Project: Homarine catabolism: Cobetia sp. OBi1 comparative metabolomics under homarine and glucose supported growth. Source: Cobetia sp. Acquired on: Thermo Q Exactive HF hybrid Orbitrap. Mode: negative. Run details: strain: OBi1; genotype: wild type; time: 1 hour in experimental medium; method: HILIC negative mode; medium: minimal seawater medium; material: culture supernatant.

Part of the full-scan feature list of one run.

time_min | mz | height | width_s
2.67 | 135.035 | 5.6e4 | 15
2.69 | 132.056 | 4.0e5 | 6
2.69 | 157.051 | 1.2e5 | 7
2.69 | 149.060 | 6.3e4 | 9
2.69 | 239.096 | 6.2e4 | 10
2.69 | 188.093 | 6.2e4 | 9
2.69 | 192.030 | 6.2e4 | 5
2.70 | 133.991 | 4.2e5 | 22
2.72 | 194.940 | 9.6e4 | 91
2.72 | 310.903 | 9.6e4 | 70
2.72 | 112.039 | 6.0e4 | 10
2.72 | 146.072 | 5.8e4 | 9
2.72 | 229.037 | 5.4e4 | 7
2.73 | 186.078 | 8.1e4 | 6
2.73 | 100.003 | 6.4e4 | 21
2.73 | 108.056 | 5.6e4 | 11
2.75 | 200.002 | 4.5e5 | 28
2.75 | 138.067 | 1.2e5 | 7
2.75 | 174.954 | 1.2e5 | 41
2.75 | 87.019 | 9.0e4 | 35
2.75 | 177.078 | 7.6e4 | 7
2.75 | 299.092 | 6.6e4 | 15
2.76 | 272.884 | 1.1e5 | 101
2.76 | 201.510 | 8.3e4 | 10
2.76 | 172.007 | 8.3e4 | 38
2.76 | 139.022 | 6.8e4 | 16
2.76 | 88.039 | 5.9e4 | 26
2.78 | 65.997 | 1.4e5 | 10
2.78 | 109.941 | 1.0e5 | 119
2.78 | 257.240 | 5.1e4 | 8
2.79 | 235.000 | 1.2e5 | 9
2.79 | 82.960 | 8.0e4 | 5
2.83 | 209.999 | 1.1e5 | 30
2.83 | 158.016 | 7.8e4 | 11
2.83 | 157.086 | 7.8e4 | 16
2.84 | 162.019 | 2.4e5 | 23
2.84 | 160.991 | 1.1e5 | 22
2.84 | 213.030 | 1.1e5 | 41
2.86 | 177.981 | 2.5e5 | 15
2.86 | 336.899 | 1.0e5 | 19
